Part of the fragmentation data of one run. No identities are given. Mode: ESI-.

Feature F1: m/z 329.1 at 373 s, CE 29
[255.1, 0.25]
[285.4, 0.06]
[297.3, 0.05]
[310.4, 0.10]
[311.3, 1.00]
[312.3, 0.16]
[313.2, 0.04]
[329.4, 0.06]

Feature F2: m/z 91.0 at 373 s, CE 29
[58.9, 0.01]
[71.0, 0.02]
[88.9, 0.02]
[90.7, 1.00]

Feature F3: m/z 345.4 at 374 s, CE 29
[313.2, 1.00]
[314.2, 0.24]
[331.4, 0.32]
[332.4, 0.08]

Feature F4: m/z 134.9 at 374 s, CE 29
[90.7, 1.00]
[116.8, 0.05]
[134.9, 0.19]

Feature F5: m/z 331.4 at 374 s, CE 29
[313.3, 1.00]
[314.3, 0.21]
[331.3, 0.27]

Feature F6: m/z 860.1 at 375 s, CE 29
[581.5, 0.12]
[699.6, 0.29]
[711.5, 0.11]
[725.5, 0.66]
[726.4, 0.08]
[727.7, 0.15]
[728.8, 0.14]
[769.4, 0.20]
[770.7, 0.15]
[784.5, 1.00]

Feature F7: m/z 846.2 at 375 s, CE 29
[699.6, 0.41]
[725.6, 1.00]
[726.6, 0.23]
[769.5, 0.12]
[784.6, 0.97]

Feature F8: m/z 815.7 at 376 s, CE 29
[537.4, 0.56]
[538.4, 0.16]
[559.3, 1.00]
[560.3, 0.26]

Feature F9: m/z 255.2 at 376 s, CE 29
[122.9, 0.01]
[190.9, 0.01]
[208.2, 0.01]
[210.1, 0.02]
[211.0, 0.03]
[224.0, 0.01]
[236.0, 0.01]
[237.3, 0.15]
[238.3, 0.02]
[255.2, 1.00]

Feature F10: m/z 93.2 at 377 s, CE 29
[74.9, 0.01]
[92.8, 1.00]

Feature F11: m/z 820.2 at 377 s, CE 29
[419.2, 0.06]
[538.3, 0.05]
[561.4, 0.04]
[562.3, 0.07]
[673.5, 0.27]
[699.6, 1.00]
[700.5, 0.16]
[743.0, 0.04]
[743.6, 0.10]
[758.5, 0.45]

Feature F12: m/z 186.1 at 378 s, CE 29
[91.9, 0.19]
[115.8, 0.19]
[123.9, 0.39]
[124.8, 0.24]
[145.8, 0.20]
[147.1, 0.52]
[148.0, 0.34]
[165.8, 0.39]
[166.9, 1.00]
[168.0, 0.40]

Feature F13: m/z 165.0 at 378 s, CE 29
[73.8, 0.28]
[92.9, 0.41]
[100.8, 0.39]
[120.9, 1.00]
[132.9, 0.73]
[136.0, 0.26]
[136.9, 0.73]
[146.9, 0.26]
[148.8, 0.50]
[164.8, 0.30]

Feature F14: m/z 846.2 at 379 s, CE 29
[699.6, 0.44]
[725.6, 1.00]
[726.6, 0.24]
[769.6, 0.11]
[784.6, 0.99]

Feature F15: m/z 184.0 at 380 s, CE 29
[88.9, 0.20]
[89.9, 0.15]
[120.9, 0.22]
[132.8, 0.14]
[138.9, 0.18]
[144.9, 0.16]
[146.0, 0.31]
[147.0, 0.27]
[164.9, 0.43]
[165.9, 1.00]

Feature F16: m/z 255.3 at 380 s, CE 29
[153.0, 0.02]
[210.2, 0.03]
[211.1, 0.03]
[224.4, 0.03]
[226.3, 0.02]
[227.1, 0.02]
[235.9, 0.03]
[237.1, 0.26]
[238.0, 0.04]
[255.2, 1.00]

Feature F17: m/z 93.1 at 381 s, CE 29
[61.9, 1.00]

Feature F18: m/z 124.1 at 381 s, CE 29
[59.9, 0.06]
[61.7, 1.00]
[79.2, 0.18]
[79.8, 0.84]
[90.8, 0.26]
[96.7, 0.07]
[103.8, 0.22]
[104.9, 0.83]
[105.8, 0.23]
[123.8, 0.85]

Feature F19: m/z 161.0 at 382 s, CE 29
[72.8, 0.21]
[88.7, 0.40]
[96.8, 0.33]
[100.7, 0.22]
[112.8, 0.19]
[116.7, 0.86]
[130.8, 1.00]
[132.9, 0.70]
[143.0, 0.24]
[161.0, 0.25]

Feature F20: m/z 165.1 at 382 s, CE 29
[73.8, 0.32]
[92.9, 0.63]
[100.9, 0.47]
[101.8, 0.33]
[121.0, 0.59]
[132.9, 0.70]
[133.9, 0.59]
[136.9, 1.00]
[148.9, 0.49]
[164.9, 0.32]

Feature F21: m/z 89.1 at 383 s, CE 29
[74.9, 0.01]
[88.8, 1.00]

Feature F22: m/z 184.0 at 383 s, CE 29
[88.7, 0.32]
[90.8, 0.21]
[120.9, 0.25]
[132.9, 0.21]
[140.0, 0.21]
[141.0, 0.19]
[146.0, 0.27]
[147.0, 0.26]
[164.8, 0.54]
[165.8, 1.00]

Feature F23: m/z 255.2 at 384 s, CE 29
[124.7, 0.04]
[193.1, 0.04]
[209.8, 0.03]
[211.0, 0.13]
[225.0, 0.06]
[228.9, 0.02]
[236.2, 0.05]
[237.3, 0.28]
[238.3, 0.08]
[255.2, 1.00]

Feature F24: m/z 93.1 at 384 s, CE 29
[61.9, 0.24]
[73.9, 1.00]

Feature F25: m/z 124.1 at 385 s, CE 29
[60.8, 0.11]
[61.8, 1.00]
[78.9, 0.16]
[79.7, 0.87]
[92.0, 0.15]
[92.8, 0.11]
[103.7, 0.28]
[104.9, 0.87]
[105.8, 0.14]
[123.9, 0.70]

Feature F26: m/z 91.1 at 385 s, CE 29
[72.9, 0.01]
[90.8, 1.00]

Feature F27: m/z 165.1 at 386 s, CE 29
[74.9, 0.39]
[92.9, 0.45]
[100.9, 0.47]
[101.9, 0.55]
[120.8, 0.46]
[132.8, 0.76]
[133.9, 0.29]
[137.0, 1.00]
[148.8, 0.52]
[165.0, 0.40]

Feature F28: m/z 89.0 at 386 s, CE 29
[87.9, 0.10]
[88.9, 1.00]

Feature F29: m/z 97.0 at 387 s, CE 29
[52.6, 0.04]
[96.8, 1.00]

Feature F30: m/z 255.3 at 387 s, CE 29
[195.2, 0.07]
[210.7, 0.06]
[211.3, 0.05]
[226.9, 0.05]
[228.1, 0.04]
[234.4, 0.06]
[235.9, 0.23]
[237.0, 0.40]
[238.1, 0.13]
[255.2, 1.00]

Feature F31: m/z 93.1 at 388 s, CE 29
[72.9, 0.76]
[73.9, 1.00]

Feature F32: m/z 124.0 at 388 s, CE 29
[60.7, 0.05]
[61.8, 1.00]
[79.7, 0.90]
[91.9, 0.05]
[93.0, 0.05]
[103.9, 0.17]
[105.0, 0.52]
[123.8, 0.73]

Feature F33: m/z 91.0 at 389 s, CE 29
[89.9, 0.16]
[90.7, 1.00]

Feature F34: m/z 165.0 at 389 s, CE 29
[74.8, 0.39]
[92.9, 0.53]
[100.9, 0.41]
[101.7, 0.82]
[120.9, 0.87]
[133.0, 0.86]
[134.0, 0.44]
[136.1, 0.51]
[136.8, 1.00]
[148.9, 0.76]

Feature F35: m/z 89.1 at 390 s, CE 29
[88.0, 0.10]
[88.8, 1.00]

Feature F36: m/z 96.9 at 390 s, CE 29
[52.7, 0.03]
[96.8, 1.00]

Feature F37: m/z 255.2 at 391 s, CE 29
[154.9, 0.07]
[194.1, 0.08]
[195.1, 0.09]
[210.5, 0.18]
[236.1, 0.11]
[237.1, 0.24]
[240.9, 0.10]
[241.8, 0.16]
[248.9, 0.12]
[255.1, 1.00]

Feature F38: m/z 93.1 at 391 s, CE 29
[61.9, 0.01]
[73.9, 0.01]
[92.7, 1.00]

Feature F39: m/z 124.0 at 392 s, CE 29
[61.6, 1.00]
[79.6, 0.56]
[91.9, 0.07]
[93.0, 0.04]
[104.0, 0.12]
[104.8, 0.30]
[105.9, 0.08]
[123.8, 0.61]

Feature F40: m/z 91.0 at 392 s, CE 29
[59.9, 0.01]
[70.9, 0.01]
[90.7, 1.00]

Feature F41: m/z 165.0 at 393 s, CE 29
[74.9, 0.29]
[92.9, 0.42]
[101.0, 0.35]
[101.9, 0.65]
[120.8, 0.79]
[132.8, 0.72]
[135.9, 0.27]
[136.9, 1.00]
[149.0, 0.82]
[165.0, 0.37]

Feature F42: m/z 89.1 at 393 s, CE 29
[75.9, 0.01]
[88.7, 1.00]

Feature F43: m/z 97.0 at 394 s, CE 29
[52.7, 0.04]
[96.6, 1.00]

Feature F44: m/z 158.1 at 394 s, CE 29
[96.9, 0.01]
[111.9, 0.04]
[112.9, 0.02]
[114.9, 0.01]
[129.0, 0.01]
[129.8, 0.01]
[139.0, 0.02]
[139.9, 0.01]
[158.1, 1.00]

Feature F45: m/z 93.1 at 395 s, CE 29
[58.9, 0.01]
[60.0, 0.01]
[62.0, 0.01]
[92.8, 1.00]

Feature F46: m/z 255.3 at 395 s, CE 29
[210.2, 0.37]
[210.9, 0.23]
[234.0, 0.21]
[236.0, 0.35]
[237.1, 0.46]
[238.1, 0.32]
[240.7, 0.29]
[242.3, 0.33]
[247.7, 0.24]
[255.2, 1.00]

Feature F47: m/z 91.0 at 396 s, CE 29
[71.9, 0.01]
[72.9, 0.01]
[74.9, 0.01]
[76.0, 0.01]
[90.8, 1.00]

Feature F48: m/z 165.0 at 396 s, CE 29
[73.9, 0.60]
[92.9, 0.58]
[101.8, 0.72]
[120.9, 0.76]
[132.9, 0.67]
[133.9, 0.42]
[136.1, 0.64]
[136.8, 0.93]
[148.8, 1.00]
[164.9, 0.46]

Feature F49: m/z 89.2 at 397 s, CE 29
[87.8, 0.05]
[88.8, 1.00]

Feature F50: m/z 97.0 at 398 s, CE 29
[52.8, 0.03]
[96.7, 1.00]

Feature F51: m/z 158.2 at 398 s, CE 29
[99.0, 0.01]
[110.9, 0.01]
[111.8, 0.05]
[112.8, 0.02]
[114.1, 0.01]
[129.0, 0.01]
[138.9, 0.02]
[141.0, 0.01]
[158.1, 1.00]

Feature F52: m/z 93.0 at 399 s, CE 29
[60.9, 0.01]
[92.7, 1.00]

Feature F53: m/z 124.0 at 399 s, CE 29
[59.8, 0.06]
[61.8, 1.00]
[79.6, 0.64]
[91.9, 0.07]
[92.7, 0.04]
[104.0, 0.09]
[104.9, 0.27]
[105.8, 0.06]
[123.9, 0.46]

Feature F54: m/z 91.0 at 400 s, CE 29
[89.8, 0.10]
[90.9, 1.00]

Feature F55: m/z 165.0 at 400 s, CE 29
[73.9, 0.42]
[92.8, 0.35]
[101.0, 0.31]
[101.8, 0.64]
[120.9, 0.59]
[132.9, 0.71]
[136.1, 0.36]
[136.9, 1.00]
[148.9, 0.60]
[164.9, 0.47]

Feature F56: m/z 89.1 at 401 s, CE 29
[75.9, 0.01]
[88.7, 1.00]

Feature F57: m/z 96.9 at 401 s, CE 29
[52.7, 0.04]
[96.6, 1.00]

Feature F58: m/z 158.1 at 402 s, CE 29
[110.9, 0.01]
[111.7, 0.05]
[112.9, 0.02]
[114.8, 0.01]
[128.8, 0.01]
[130.9, 0.01]
[139.0, 0.01]
[140.9, 0.02]
[158.1, 1.00]

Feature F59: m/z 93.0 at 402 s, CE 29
[60.0, 0.01]
[63.9, 0.01]
[92.7, 1.00]

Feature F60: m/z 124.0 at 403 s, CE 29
[59.7, 0.04]
[61.6, 1.00]
[79.0, 0.11]
[79.7, 0.58]
[91.8, 0.14]
[92.8, 0.11]
[103.8, 0.06]
[104.8, 0.32]
[123.8, 0.77]

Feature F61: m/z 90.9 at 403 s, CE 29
[71.9, 0.01]
[76.9, 0.01]
[89.0, 0.01]
[90.8, 1.00]

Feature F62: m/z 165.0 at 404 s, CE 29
[92.9, 0.38]
[100.9, 0.37]
[101.8, 0.63]
[120.9, 0.88]
[133.0, 0.68]
[133.9, 0.26]
[135.6, 0.33]
[136.7, 0.95]
[148.8, 1.00]
[164.9, 0.33]

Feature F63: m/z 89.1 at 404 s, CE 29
[60.9, 0.01]
[88.8, 1.00]

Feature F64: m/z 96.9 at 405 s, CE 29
[52.7, 0.04]
[96.8, 1.00]

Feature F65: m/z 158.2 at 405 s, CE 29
[111.0, 0.01]
[111.9, 0.04]
[112.8, 0.02]
[114.9, 0.01]
[130.9, 0.01]
[139.0, 0.02]
[139.9, 0.01]
[158.1, 1.00]

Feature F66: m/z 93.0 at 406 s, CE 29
[59.0, 0.01]
[61.9, 0.01]
[75.0, 0.01]
[92.8, 1.00]

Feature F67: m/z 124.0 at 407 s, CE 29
[61.8, 1.00]
[79.1, 0.14]
[79.8, 0.46]
[92.0, 0.07]
[104.1, 0.08]
[105.1, 0.22]
[123.8, 0.61]

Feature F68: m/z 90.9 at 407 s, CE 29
[60.0, 0.01]
[70.9, 0.01]
[73.0, 0.01]
[88.9, 0.01]
[90.7, 1.00]

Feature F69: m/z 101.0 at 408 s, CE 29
[72.1, 0.01]
[72.9, 0.01]
[83.0, 0.01]
[100.8, 1.00]

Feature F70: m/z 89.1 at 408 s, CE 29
[70.9, 0.01]
[88.7, 1.00]

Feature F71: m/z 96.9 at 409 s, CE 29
[52.7, 0.03]
[96.7, 1.00]

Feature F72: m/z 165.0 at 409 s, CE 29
[74.0, 0.25]
[100.9, 0.36]
[101.9, 0.61]
[120.6, 1.00]
[132.9, 0.47]
[136.1, 0.26]
[136.9, 0.93]
[146.8, 0.29]
[148.8, 0.69]
[165.0, 0.39]

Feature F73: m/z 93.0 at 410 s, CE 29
[61.9, 0.01]
[92.8, 1.00]

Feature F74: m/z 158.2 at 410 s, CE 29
[111.1, 0.01]
[111.8, 0.05]
[112.9, 0.02]
[115.0, 0.01]
[128.9, 0.01]
[139.0, 0.01]
[140.8, 0.01]
[158.0, 1.00]

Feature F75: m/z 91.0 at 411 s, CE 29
[90.2, 0.25]
[90.9, 1.00]

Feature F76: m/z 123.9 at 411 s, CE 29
[61.6, 1.00]
[79.6, 0.78]
[91.7, 0.05]
[92.9, 0.05]
[103.8, 0.11]
[104.9, 0.20]
[123.8, 0.60]

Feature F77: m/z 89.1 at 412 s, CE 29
[87.9, 0.10]
[88.7, 1.00]

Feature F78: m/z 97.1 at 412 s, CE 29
[52.6, 0.03]
[96.7, 1.00]

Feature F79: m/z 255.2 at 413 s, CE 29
[190.8, 0.15]
[193.0, 0.08]
[210.8, 0.18]
[237.1, 0.47]
[238.4, 0.08]
[240.9, 0.10]
[242.1, 0.49]
[242.8, 0.08]
[245.3, 0.20]
[255.4, 1.00]

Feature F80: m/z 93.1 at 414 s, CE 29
[92.7, 1.00]

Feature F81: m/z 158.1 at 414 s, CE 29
[96.8, 0.01]
[111.9, 0.04]
[112.9, 0.03]
[114.0, 0.01]
[138.9, 0.01]
[141.0, 0.01]
[158.1, 1.00]

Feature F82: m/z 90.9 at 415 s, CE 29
[70.9, 0.01]
[72.9, 0.01]
[90.8, 1.00]

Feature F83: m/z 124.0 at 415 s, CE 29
[61.8, 1.00]
[78.6, 0.08]
[79.6, 0.75]
[103.8, 0.05]
[104.9, 0.17]
[105.8, 0.06]
[124.0, 0.84]

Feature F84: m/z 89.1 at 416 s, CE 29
[87.8, 0.06]
[88.8, 1.00]

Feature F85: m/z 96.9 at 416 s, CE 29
[52.6, 0.04]
[96.7, 1.00]

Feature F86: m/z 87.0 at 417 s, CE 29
[85.8, 0.08]
[86.8, 1.00]

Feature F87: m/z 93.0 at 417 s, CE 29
[91.9, 0.05]
[92.8, 1.00]

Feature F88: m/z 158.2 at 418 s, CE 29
[96.9, 0.01]
[111.7, 0.04]
[112.8, 0.03]
[115.9, 0.01]
[129.0, 0.01]
[138.8, 0.02]
[139.8, 0.01]
[140.9, 0.01]
[158.0, 1.00]

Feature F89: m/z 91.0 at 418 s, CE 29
[59.9, 0.01]
[60.9, 0.01]
[71.0, 0.01]
[90.8, 1.00]

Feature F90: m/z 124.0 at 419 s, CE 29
[61.7, 1.00]
[79.6, 0.76]
[93.0, 0.04]
[104.9, 0.19]
[105.9, 0.06]
[123.9, 0.57]

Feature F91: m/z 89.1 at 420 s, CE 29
[88.0, 0.07]
[88.8, 1.00]

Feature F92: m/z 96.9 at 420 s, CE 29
[52.8, 0.06]
[96.7, 1.00]

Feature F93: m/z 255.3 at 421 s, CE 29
[193.0, 0.05]
[209.5, 0.05]
[211.0, 0.10]
[232.0, 0.07]
[234.1, 0.18]
[237.1, 0.12]
[241.8, 0.08]
[243.3, 0.09]
[245.4, 0.05]
[255.3, 1.00]

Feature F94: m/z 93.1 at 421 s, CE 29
[59.0, 0.01]
[72.9, 0.01]
[92.8, 1.00]

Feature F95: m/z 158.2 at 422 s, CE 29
[111.8, 0.06]
[112.9, 0.05]
[113.8, 0.01]
[127.1, 0.01]
[128.8, 0.01]
[139.0, 0.02]
[140.0, 0.01]
[158.0, 1.00]

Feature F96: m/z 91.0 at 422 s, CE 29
[77.0, 0.01]
[90.7, 1.00]

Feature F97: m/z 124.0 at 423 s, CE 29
[61.7, 1.00]
[79.5, 0.82]
[103.8, 0.11]
[104.8, 0.13]
[106.0, 0.04]
[124.0, 0.54]

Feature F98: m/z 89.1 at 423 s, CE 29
[58.9, 0.01]
[70.9, 0.01]
[88.7, 1.00]

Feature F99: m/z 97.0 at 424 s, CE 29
[52.7, 0.02]
[96.6, 1.00]

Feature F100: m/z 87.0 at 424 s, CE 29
[86.0, 0.13]
[86.7, 1.00]

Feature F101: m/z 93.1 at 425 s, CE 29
[59.0, 0.01]
[60.9, 0.01]
[74.0, 0.01]
[92.7, 1.00]

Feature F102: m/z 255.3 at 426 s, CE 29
[127.8, 0.03]
[181.3, 0.04]
[191.0, 0.03]
[211.1, 0.04]
[214.1, 0.07]
[237.1, 0.21]
[242.1, 0.07]
[242.9, 0.06]
[245.9, 0.06]
[255.0, 1.00]

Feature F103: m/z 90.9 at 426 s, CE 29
[73.0, 0.01]
[90.7, 1.00]

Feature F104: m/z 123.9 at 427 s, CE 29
[61.7, 1.00]
[79.5, 0.92]
[91.9, 0.06]
[104.8, 0.09]
[105.8, 0.06]
[123.9, 0.62]

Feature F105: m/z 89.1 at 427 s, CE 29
[87.7, 0.04]
[88.8, 1.00]

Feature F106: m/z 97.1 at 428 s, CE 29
[52.8, 1.00]

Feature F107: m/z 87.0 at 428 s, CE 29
[85.7, 0.07]
[86.7, 1.00]

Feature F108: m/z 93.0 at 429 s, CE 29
[58.9, 0.01]
[59.9, 0.01]
[74.0, 0.01]
[83.0, 0.01]
[92.7, 1.00]

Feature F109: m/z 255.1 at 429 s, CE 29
[112.9, 0.06]
[211.0, 0.19]
[226.3, 0.15]
[235.8, 0.14]
[237.1, 0.17]
[238.5, 0.11]
[241.0, 0.32]
[242.3, 0.12]
[243.4, 0.13]
[255.2, 1.00]

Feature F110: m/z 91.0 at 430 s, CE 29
[70.9, 0.01]
[88.9, 0.01]
[90.7, 1.00]

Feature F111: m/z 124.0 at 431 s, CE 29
[61.8, 0.92]
[79.7, 1.00]
[92.0, 0.05]
[103.9, 0.11]
[104.9, 0.07]
[123.9, 0.72]

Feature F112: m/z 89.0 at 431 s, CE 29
[58.9, 0.01]
[86.0, 0.01]
[88.8, 1.00]

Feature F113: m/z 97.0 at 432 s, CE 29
[52.7, 0.05]
[96.7, 1.00]

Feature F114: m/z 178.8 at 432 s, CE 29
[118.8, 0.06]
[134.2, 0.23]
[134.9, 1.00]
[142.9, 0.05]
[160.8, 0.27]
[179.1, 0.07]

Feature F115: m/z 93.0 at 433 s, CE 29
[58.9, 0.01]
[59.9, 0.01]
[74.1, 0.01]
[90.0, 0.01]
[92.8, 1.00]

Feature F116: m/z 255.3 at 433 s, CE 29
[194.7, 0.06]
[208.2, 0.07]
[210.9, 0.15]
[225.5, 0.06]
[237.0, 0.53]
[238.6, 0.07]
[241.1, 0.56]
[242.4, 0.08]
[245.4, 0.30]
[255.3, 1.00]

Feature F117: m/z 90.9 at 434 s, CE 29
[90.0, 0.10]
[90.9, 1.00]

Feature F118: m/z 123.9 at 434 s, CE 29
[61.7, 1.00]
[78.7, 0.08]
[79.7, 0.63]
[103.9, 0.06]
[104.9, 0.15]
[105.9, 0.05]
[123.9, 0.52]

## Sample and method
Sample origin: Nicotiana tabacum
Method: LC-MS negative ion mode, Thermo LTQ
Material: leaf
Strain: White Burley
Study: M-CMV infected Nicotiana tabacum
